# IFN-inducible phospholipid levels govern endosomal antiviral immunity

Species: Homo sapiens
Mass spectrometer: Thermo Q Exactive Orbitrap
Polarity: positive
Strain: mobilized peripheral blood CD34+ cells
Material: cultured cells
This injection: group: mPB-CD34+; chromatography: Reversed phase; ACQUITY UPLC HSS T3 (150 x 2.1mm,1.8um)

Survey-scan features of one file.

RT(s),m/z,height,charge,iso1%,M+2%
23,520.3332,6.5e3,-,-,-
27,132.1333,8.9e3,-,-,-
27,155.1477,7.4e3,-,-,-
29,205.0861,7.4e3,-,-,-
29,126.0915,6.5e3,-,-,-
37,155.1483,7.2e3,-,-,-
38,132.1342,7.1e3,-,-,-
39,220.0336,7.1e3,-,-,-
46,155.1480,7.6e3,-,-,-
47,388.0226,1.0e4,-,-,-
48,305.0981,3.5e4,-,-,-
48,366.0411,2.8e4,-,-,-
48,327.0799,2.1e4,-,-,-
48,691.0620,1.0e4,-,-,-
49,652.0532,2.6e4,-,-,-
49,674.0730,2.0e4,-,-,-
49,604.0437,1.2e4,-,-,-
49,141.9892,7.9e3,-,-,-
49,646.0374,7.1e3,-,-,-
50,344.0591,8.7e4,-,-,-
50,669.0788,7.6e4,1,33,-
50,630.0712,6.7e4,1,19,-
50,582.0615,6.0e4,1,17,-
50,589.0447,5.4e4,1,21,-
50,164.9207,2.8e4,-,-,-
50,611.0267,2.5e4,-,-,-
50,340.0816,1.9e4,-,-,-
50,625.1156,1.6e4,-,-,-
50,567.0625,1.5e4,-,-,-
50,672.0768,1.3e4,-,-,-
50,676.0710,1.1e4,-,-,-
50,401.0616,9.2e3,-,-,-
50,155.1610,8.3e3,-,-,-
50,356.0753,8.0e3,-,-,-
50,673.0713,7.8e3,-,-,-
50,693.0567,7.2e3,-,-,-
51,142.9387,2.1e4,-,-,-
51,235.2013,9.4e3,-,-,-
53,664.1158,1.2e5,1,25,-
53,489.1148,9.6e4,-,-,-
53,422.0361,6.6e4,-,-,-
53,447.0678,6.0e4,-,-,-
53,635.1413,5.8e4,1,28,-
53,406.0133,2.7e4,-,-,-
53,346.0414,2.2e4,-,-,-
53,331.0072,1.8e4,-,-,-
53,306.0755,1.3e5,-,-,-
53,237.9548,1.3e5,-,-,-
53,218.9841,1.0e5,-,-,-
53,300.0879,9.8e4,-,-,-
53,364.0646,9.0e4,-,-,-
53,324.0590,8.7e4,-,-,-
53,131.0243,8.7e4,-,-,-
53,325.0430,8.7e4,-,-,-
53,236.9568,8.7e4,-,-,-
53,238.0151,7.6e4,-,-,-
53,211.1935,7.5e4,-,-,-
53,304.0663,7.3e4,-,-,-
53,427.0950,7.0e4,-,-,-
53,484.1168,4.9e4,-,-,-
53,170.0423,4.5e4,-,-,-
53,528.8388,4.3e4,-,-,-
53,316.9616,4.3e4,-,-,-
53,335.0736,4.3e4,-,-,-
53,218.9429,4.2e4,-,-,-
53,671.0745,3.9e4,-,-,-
53,448.0348,3.7e4,-,-,-
53,404.0258,3.4e4,-,-,-
53,261.0369,3.3e4,-,-,-
53,236.9947,3.2e4,-,-,-
53,370.0523,3.2e4,-,-,-
53,426.9911,2.9e4,-,-,-
53,246.0374,2.9e4,-,-,-
53,216.9811,2.8e4,-,-,-
53,306.1298,2.8e4,-,-,-
53,277.1030,2.7e4,-,-,-
53,283.0188,2.7e4,-,-,-
53,444.0312,2.6e4,-,-,-
53,473.1193,2.5e4,-,-,-
53,243.0264,2.3e4,-,-,-
53,354.8662,2.1e4,-,-,-
53,354.0954,1.9e4,-,-,-
53,286.0558,1.8e4,-,-,-
53,212.0432,1.4e4,-,-,-
54,508.0032,1.3e5,-,-,-
54,364.1167,1.0e5,-,-,-
54,336.8940,9.4e4,-,-,-
54,275.9345,6.2e4,-,-,-
54,402.2124,6.1e4,-,-,-
54,335.9920,5.7e4,-,-,-
54,227.2062,5.5e4,-,-,-
54,144.9822,5.4e4,-,-,-
54,255.1010,5.1e4,-,-,-
54,249.1080,5.0e4,-,-,-
54,344.0793,3.6e4,-,-,-
54,484.9760,3.5e4,-,-,-
54,414.8631,3.4e4,-,-,-
54,376.9656,3.1e4,-,-,-
54,276.0714,2.9e4,-,-,-
54,502.9864,2.8e4,-,-,-
